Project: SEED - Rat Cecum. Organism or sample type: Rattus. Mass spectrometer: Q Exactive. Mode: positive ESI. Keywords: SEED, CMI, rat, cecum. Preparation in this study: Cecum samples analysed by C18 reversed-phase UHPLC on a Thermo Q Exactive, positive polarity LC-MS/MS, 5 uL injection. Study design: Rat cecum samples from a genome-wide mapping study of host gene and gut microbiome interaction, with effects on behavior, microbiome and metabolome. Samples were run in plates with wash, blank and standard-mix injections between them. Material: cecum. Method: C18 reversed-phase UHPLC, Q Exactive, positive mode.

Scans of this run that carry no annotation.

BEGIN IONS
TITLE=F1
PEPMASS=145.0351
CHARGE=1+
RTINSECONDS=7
62.9293 1
78.9972 2
84.9597 11
97.0077 7
102.9699 1
104.0085 2
121.9660 13
122.0191 100
123.0224 1
126.9550 1
END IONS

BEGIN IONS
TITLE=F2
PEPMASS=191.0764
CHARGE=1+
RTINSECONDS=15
62.9821 20
84.0808 1
85.0841 1
122.9245 5
128.0703 1
130.0860 1
131.0894 1
147.0029 3
173.0294 1
174.0137 20
174.9977 13
191.0765 100
END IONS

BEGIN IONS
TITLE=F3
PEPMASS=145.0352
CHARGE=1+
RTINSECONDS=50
62.9295 1
78.9975 1
84.9596 14
97.0080 6
102.9708 1
104.0091 2
111.8838 1
116.8802 1
118.0651 13
119.1296 1
120.0243 1
121.9661 7
122.0191 100
145.0360 2
END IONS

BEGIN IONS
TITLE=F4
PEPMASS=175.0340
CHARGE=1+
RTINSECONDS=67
62.9898 4
96.9955 4
133.9269 5
146.0598 100
147.0632 25
151.9379 8
175.0343 10
END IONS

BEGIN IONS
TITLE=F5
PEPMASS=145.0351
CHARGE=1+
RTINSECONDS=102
62.9295 1
78.9974 1
84.9599 11
97.0075 9
102.9702 3
104.0085 1
121.9660 8
122.0191 100
145.0355 2
END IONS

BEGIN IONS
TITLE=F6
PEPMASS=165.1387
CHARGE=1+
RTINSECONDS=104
120.0809 6
128.8697 4
142.9666 55
165.1376 100
END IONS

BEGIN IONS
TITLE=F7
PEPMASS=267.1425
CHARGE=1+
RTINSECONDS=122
65.0565 3
83.0216 50
85.0397 45
207.1104 97
267.1425 100
END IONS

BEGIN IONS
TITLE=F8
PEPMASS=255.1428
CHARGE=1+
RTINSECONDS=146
62.9598 2
83.0218 11
84.9597 4
121.0825 3
143.0722 3
152.1043 3
195.1098 19
250.9389 3
255.1426 100
END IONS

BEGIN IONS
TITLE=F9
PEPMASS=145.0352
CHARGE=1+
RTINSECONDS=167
62.9294 4
78.9973 3
84.9597 6
97.0074 8
103.9557 1
104.0086 4
117.0705 1
121.9660 17
122.0191 100
123.0233 1
END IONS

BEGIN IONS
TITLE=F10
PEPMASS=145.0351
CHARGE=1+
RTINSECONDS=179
62.9294 4
78.9970 1
84.9599 5
97.0074 8
103.9552 1
104.0085 3
117.0695 1
118.0648 8
121.9660 22
122.0191 100
123.0229 1
END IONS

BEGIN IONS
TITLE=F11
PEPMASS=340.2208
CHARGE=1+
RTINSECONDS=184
63.9906 5
253.1894 12
340.2204 100
END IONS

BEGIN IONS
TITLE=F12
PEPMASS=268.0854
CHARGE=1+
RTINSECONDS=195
57.9624 4
64.9049 4
130.9730 5
156.0763 7
209.8017 5
227.0589 36
245.0690 100
263.0798 28
END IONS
